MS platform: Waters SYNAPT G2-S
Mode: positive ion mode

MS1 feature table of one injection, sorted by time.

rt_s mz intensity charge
770 279.132 4.6e2 -
770 136.011 3.8e2 -
770 305.296 3.8e2 -
771 349.106 5.1e2 -
771 92.999 6.3e2 -
771 262.057 4.3e2 -
771 298.170 4.5e2 -
771 300.233 4.1e2 -
772 104.999 4.7e2 -
772 236.058 5.1e2 -
772 470.338 3.6e2 -
773 685.187 7.8e2 -
776 133.029 7.7e2 -
776 92.999 5.6e2 -
776 269.111 5.5e2 -
776 136.008 5.1e2 -
776 334.331 4.3e2 -
776 832.220 4.2e2 -
777 113.003 6.0e2 -
777 427.296 5.7e2 -
777 458.463 3.9e2 -
778 132.015 4.2e2 -
778 337.090 4.7e2 -
779 686.184 6.5e2 -
779 499.044 4.3e2 -
779 610.172 6.5e2 -
779 497.049 3.6e2 -
779 324.187 4.6e2 -
780 178.056 4.1e2 -
780 760.202 5.8e2 -
780 136.009 5.4e2 -
780 832.211 3.9e2 -
780 341.217 3.8e2 -
780 610.165 4.5e2 -
780 514.522 4.0e2 -
780 295.124 3.9e2 -
781 119.014 6.4e2 -
781 255.132 4.3e2 -
781 336.996 4.6e2 -
781 298.174 4.4e2 -
782 501.041 3.7e2 -
783 300.233 4.5e2 -
784 343.274 3.8e2 -
784 295.124 4.1e2 -
784 758.211 7.0e2 -
784 349.105 6.5e2 -
786 133.029 7.4e2 -
786 132.014 3.9e2 -
786 236.057 7.3e2 -
786 324.188 4.4e2 -
786 610.176 3.8e2 -
789 832.222 4.7e2 -
790 297.142 6.0e2 -
790 685.189 6.0e2 -
790 269.110 6.3e2 -
790 137.006 4.1e2 -
790 113.003 6.9e2 -
791 686.186 4.7e2 -
791 501.044 4.0e2 -
791 251.027 4.0e2 -
792 759.206 6.4e2 -
792 337.089 4.9e2 -
792 341.219 4.0e2 -
793 687.188 3.8e2 -
794 230.101 4.7e2 -
794 104.998 6.6e2 -
796 269.111 5.1e2 -
796 297.139 3.6e2 -
797 104.999 4.9e2 -
797 514.524 3.8e2 -
797 685.188 6.5e2 1
798 499.043 4.3e2 -
798 361.359 5.4e2 -
798 230.102 3.7e2 -
798 104.999 6.1e2 -
799 92.999 7.2e2 -
799 263.102 5.6e2 -
799 305.297 4.9e2 -
799 161.050 3.6e2 -
799 361.089 5.6e2 -
800 136.011 4.4e2 -
800 384.255 3.6e2 -
800 297.141 5.8e2 -
800 685.180 4.2e2 -
800 147.045 3.6e2 -
801 458.463 4.8e2 -
802 336.997 5.0e2 -
802 262.056 3.7e2 -
803 281.146 5.5e2 -
803 269.112 4.9e2 -
803 610.170 6.6e2 1
804 686.183 5.6e2 -
804 760.204 6.8e2 -
805 240.263 3.8e2 -
805 686.192 5.7e2 -
805 255.131 4.2e2 -
805 239.017 3.7e2 -
805 341.214 6.5e2 -
805 448.038 3.7e2 -
806 212.091 4.2e2 -
806 337.091 4.1e2 -
807 161.048 4.9e2 -
807 238.021 3.7e2 -
807 343.275 3.6e2 -
807 336.993 3.9e2 -
808 107.014 4.1e2 -
808 178.055 3.8e2 -
808 334.331 4.2e2 -
809 758.206 8.4e2 1
809 364.184 3.9e2 -
809 249.072 6.5e2 -
809 136.010 6.1e2 -
809 444.046 4.4e2 -
810 324.189 5.0e2 -
810 79.054 4.3e2 -
810 758.196 4.0e2 -
810 269.111 5.1e2 -
810 448.041 4.7e2 -
811 298.173 4.4e2 -
811 497.049 6.3e2 -
811 161.049 4.3e2 -
811 137.005 3.9e2 -
811 427.297 3.7e2 -
812 361.360 3.7e2 -
812 212.090 5.1e2 -
812 611.168 4.4e2 -
813 298.172 4.4e2 -
813 684.179 4.2e2 -
813 147.044 3.7e2 -
814 610.176 4.2e2 -
814 113.003 6.9e2 -
814 92.999 5.0e2 -
814 281.147 4.4e2 -
816 685.186 7.3e2 -
816 759.203 6.8e2 -
816 263.097 3.8e2 -
817 758.210 5.7e2 -
817 255.131 4.5e2 -
817 321.754 4.4e2 -
817 219.010 3.7e2 -
818 361.357 4.7e2 -
818 147.044 4.1e2 -
818 251.030 6.4e2 -
819 336.999 4.3e2 -
819 300.234 3.6e2 -
819 759.209 6.3e2 -
819 684.198 3.8e2 -
819 611.172 4.8e2 -
819 349.106 5.0e2 -
820 324.187 5.5e2 -
820 760.205 4.8e2 -
820 384.255 4.4e2 -
822 279.131 4.4e2 -
822 758.195 4.2e2 -
822 230.100 4.8e2 -
822 92.999 5.4e2 -
822 104.998 5.6e2 -
822 103.019 7.6e2 -
822 610.171 7.0e2 -
822 269.112 4.2e2 -
822 364.185 3.7e2 -
823 458.461 4.8e2 -
824 833.221 4.6e2 -
824 343.276 3.6e2 -
825 236.058 4.9e2 -
825 341.215 5.0e2 -
825 686.187 4.8e2 -
827 501.042 5.1e2 -
827 278.713 3.7e2 -
827 605.048 3.8e2 -
827 255.133 3.7e2 -
828 337.087 4.4e2 -
828 178.055 4.0e2 -
830 336.996 5.5e2 -
830 136.008 4.7e2 -
830 92.999 4.6e2 -
830 499.046 5.7e2 -
831 251.030 5.6e2 -
831 361.358 4.5e2 -
831 427.297 3.9e2 -
831 611.169 4.3e2 -
832 334.329 4.2e2 -
832 361.083 3.7e2 -
832 255.029 3.7e2 -
832 337.089 5.9e2 -
832 685.193 5.1e2 -
832 610.173 4.6e2 -
832 321.756 4.3e2 -
832 759.205 5.2e2 -
832 132.015 3.9e2 -
833 263.100 7.9e2 -
833 230.102 3.7e2 -
833 299.719 3.7e2 -
833 300.233 4.1e2 -
834 297.141 5.8e2 -
834 364.180 4.8e2 -
835 349.105 5.6e2 -
835 499.049 3.9e2 -
835 173.059 3.8e2 -
835 324.189 3.8e2 -
